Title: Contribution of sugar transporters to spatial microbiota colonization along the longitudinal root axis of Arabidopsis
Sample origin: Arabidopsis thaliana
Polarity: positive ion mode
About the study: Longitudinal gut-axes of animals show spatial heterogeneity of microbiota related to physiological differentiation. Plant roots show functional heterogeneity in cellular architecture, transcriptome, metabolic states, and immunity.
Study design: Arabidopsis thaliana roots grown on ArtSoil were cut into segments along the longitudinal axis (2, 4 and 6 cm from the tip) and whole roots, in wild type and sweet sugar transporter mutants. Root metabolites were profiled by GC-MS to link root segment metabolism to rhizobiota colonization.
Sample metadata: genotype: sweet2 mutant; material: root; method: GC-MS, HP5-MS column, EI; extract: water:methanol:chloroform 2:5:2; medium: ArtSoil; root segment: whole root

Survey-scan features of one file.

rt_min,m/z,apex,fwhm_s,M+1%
5.11,176.1,2.6e4,1,18
5.12,151.0,1.7e5,1,14
5.12,258.0,4.1e4,1,18
5.12,204.1,3.7e4,1,18
5.13,64.0,1.4e4,2,-
5.13,171.1,3.9e5,1,17
5.13,186.1,2.6e4,1,20
5.24,191.1,1.6e4,2,18
5.31,214.0,7.2e4,1,13
5.31,229.0,2.9e4,1,14
5.31,103.0,2.8e4,1,-
5.31,143.0,2.4e4,2,-
5.34,200.0,3.7e5,1,13
5.34,75.0,8.4e4,2,-
5.34,108.0,5.3e4,1,-
5.34,89.0,4.5e4,1,-
5.34,88.0,3.6e4,1,-
5.34,80.0,2.8e4,1,-
5.34,81.0,1.9e4,1,-
5.34,119.0,1.7e4,1,-
5.34,157.0,1.6e4,1,-
5.34,104.0,1.4e4,1,-
5.37,191.1,4.2e4,1,18
5.37,103.1,2.9e4,2,-
5.39,281.0,5.7e4,1,28
5.40,221.1,8.1e4,1,24
5.40,263.1,2.2e4,1,26
5.43,126.0,1.9e4,2,-
5.43,216.0,1.6e4,1,14
5.45,132.0,2.4e4,2,-
5.50,71.1,4.0e4,1,-
5.50,85.1,3.1e4,1,-
5.55,113.1,3.6e4,1,13
5.62,281.0,1.5e4,1,31
5.65,85.1,1.9e4,2,-
5.74,71.1,4.5e4,1,-
5.74,70.1,2.0e4,2,-
5.74,113.1,1.4e4,1,13
5.81,102.1,9.9e4,3,15
5.84,175.1,2.0e4,1,15
5.86,131.1,5.9e4,2,-
5.92,167.0,2.6e4,1,17
5.93,152.0,2.1e5,1,13
5.93,166.1,3.1e4,1,-
5.96,207.0,1.3e5,1,21
5.96,295.1,4.0e4,1,32
6.13,71.1,5.6e4,2,-
6.13,85.1,4.4e4,2,-
6.13,70.1,1.8e4,3,-
6.13,84.1,1.6e4,2,-
6.16,207.0,2.1e5,1,21
6.16,295.1,6.3e4,1,27
6.16,199.0,6.9e4,1,12
6.19,71.1,2.2e4,2,-
6.19,85.1,1.5e4,2,-
6.20,117.1,1.9e5,1,14
6.20,66.0,2.3e4,2,-
6.20,133.0,1.8e4,1,-
6.20,88.1,1.5e4,2,-
6.20,191.1,5.3e4,1,24
6.20,190.1,5.1e4,1,-
6.20,219.1,2.0e4,1,22
6.30,117.0,1.5e4,1,-
6.30,173.1,3.2e4,1,16
6.61,201.1,5.4e4,1,16
6.61,83.1,1.6e4,1,-
6.62,71.1,3.1e4,2,-
6.62,85.1,2.2e4,2,-
6.64,105.0,5.0e4,1,12
6.64,136.0,2.5e4,2,9
6.67,187.1,4.3e4,1,17
6.67,103.0,3.2e4,2,13
6.68,116.1,1.7e5,1,13
6.86,102.1,3.7e4,1,-
6.87,169.1,4.2e4,2,12
6.87,154.1,3.9e4,1,-
6.87,97.1,3.8e4,2,12
6.87,83.1,3.4e4,2,11
6.87,87.0,1.9e4,2,-
6.87,126.0,1.6e4,2,-
6.87,139.1,1.5e4,2,-
6.87,82.1,1.4e4,2,-
6.91,281.0,2.9e4,1,32
6.93,169.1,3.9e4,1,14
6.93,154.1,3.9e4,1,13
6.93,83.1,3.6e4,2,-
6.93,97.1,3.4e4,2,14
6.93,87.1,1.8e4,2,-
6.93,139.1,1.5e4,2,-
6.94,126.0,1.6e4,2,-
6.98,84.1,6.9e4,2,10
6.98,265.1,5.8e4,2,17
6.98,226.1,4.1e4,2,15
6.98,183.1,3.6e4,2,-
6.98,211.1,2.0e4,2,-
6.98,142.1,1.9e4,2,-
7.06,152.0,7.1e4,1,15
7.06,167.0,2.5e4,1,15
7.12,147.1,2.4e6,2,17
7.12,73.1,1.4e6,2,10
